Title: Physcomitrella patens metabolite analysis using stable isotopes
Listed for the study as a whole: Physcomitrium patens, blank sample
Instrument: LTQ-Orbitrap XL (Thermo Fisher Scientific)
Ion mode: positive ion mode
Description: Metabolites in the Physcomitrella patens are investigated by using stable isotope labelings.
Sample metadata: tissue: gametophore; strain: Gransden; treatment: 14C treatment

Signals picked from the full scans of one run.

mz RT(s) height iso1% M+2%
326.153 1011 4.4e5 - -
469.175 1011 3.4e5 - -
164.100 1011 3.0e5 - -
468.171 1011 2.9e5 - -
470.178 1011 2.9e5 - -
345.186 1011 2.4e5 - -
327.156 1011 2.3e5 - -
117.091 1011 2.2e5 - -
667.321 1011 1.9e5 - -
471.182 1011 1.7e5 - -
668.325 1011 1.6e5 - -
298.097 1013 7.0e5 - -
299.100 1013 5.5e5 - -
300.104 1013 2.0e5 - -
288.192 1015 2.1e5 - -
289.195 1015 1.9e5 - -
290.199 1015 1.6e5 - -
415.148 1017 7.8e5 - -
416.152 1017 4.0e5 43 22
197.133 1017 3.6e5 - -
378.202 1017 2.7e5 - -
379.206 1017 1.5e5 - -
173.136 1017 1.5e5 - -
368.127 1019 1.0e6 - -
384.150 1019 7.2e5 - -
385.153 1019 6.0e5 - -
369.130 1019 4.6e5 32 -
386.157 1019 2.7e5 32 14
243.686 1019 2.7e5 - -
244.689 1020 2.3e5 26 -
244.188 1020 1.8e5 - -
629.268 1022 9.8e5 - -
628.264 1022 9.7e5 - -
630.271 1022 6.7e5 62 -
627.261 1022 5.8e5 - -
707.278 1022 1.7e5 - -
446.132 1022 1.6e5 - -
265.158 1024 1.0e6 31 10
448.194 1024 3.1e5 - -
449.197 1024 2.3e5 - -
522.285 1024 2.0e5 - -
523.289 1024 1.9e5 - -
132.102 1024 1.8e5 - -
524.292 1024 1.7e5 - -
450.201 1024 1.6e5 - -
187.151 1025 3.8e5 - -
556.279 1025 1.5e5 - -
391.253 1027 4.8e5 - -
392.256 1027 4.2e5 - -
393.259 1027 3.0e5 - -
133.086 1027 2.2e5 - -
394.263 1027 1.8e5 - -
189.158 1028 6.9e5 - -
198.137 1028 4.8e5 - -
198.638 1028 2.3e5 24 -
181.649 1029 9.0e5 23 -
360.284 1029 8.9e5 - -
361.287 1029 6.3e5 - -
182.151 1029 5.6e5 - -
362.291 1029 4.3e5 - -
182.652 1029 3.1e5 20 -
363.294 1029 2.4e5 - -
446.137 1029 2.4e5 - -
445.132 1029 2.4e5 - -
447.141 1029 1.6e5 - -
419.084 1032 7.3e5 - -
418.080 1032 6.0e5 - -
420.087 1032 5.8e5 - -
349.113 1032 5.0e5 - -
421.091 1032 3.1e5 - -
351.120 1032 2.1e5 32 -
422.094 1032 1.5e5 - -
370.712 1034 6.8e5 - -
371.213 1034 5.7e5 67 -
350.116 1034 4.4e5 - -
370.210 1034 3.9e5 - -
740.416 1034 3.9e5 - -
741.420 1034 3.9e5 68 48
739.413 1034 2.7e5 - -
231.050 1034 1.5e5 - -
181.050 1037 9.7e5 - -
345.109 1037 6.5e5 - -
182.053 1037 3.4e5 - -
163.039 1037 3.2e5 - -
346.112 1037 3.2e5 - -
215.658 1037 2.4e5 29 -
164.042 1037 1.8e5 - -
261.108 1037 1.7e5 - -
347.116 1037 1.6e5 - -
403.672 1037 1.5e5 - -
745.357 1038 4.5e5 - -
376.298 1038 1.8e5 - -
187.656 1040 9.7e5 25 -
358.701 1040 9.4e5 - -
359.203 1040 9.3e5 65 -
187.650 1040 7.3e5 28 -
358.199 1040 5.4e5 - -
746.360 1040 4.8e5 - -
373.684 1040 4.2e5 - -
747.364 1040 4.1e5 61 51
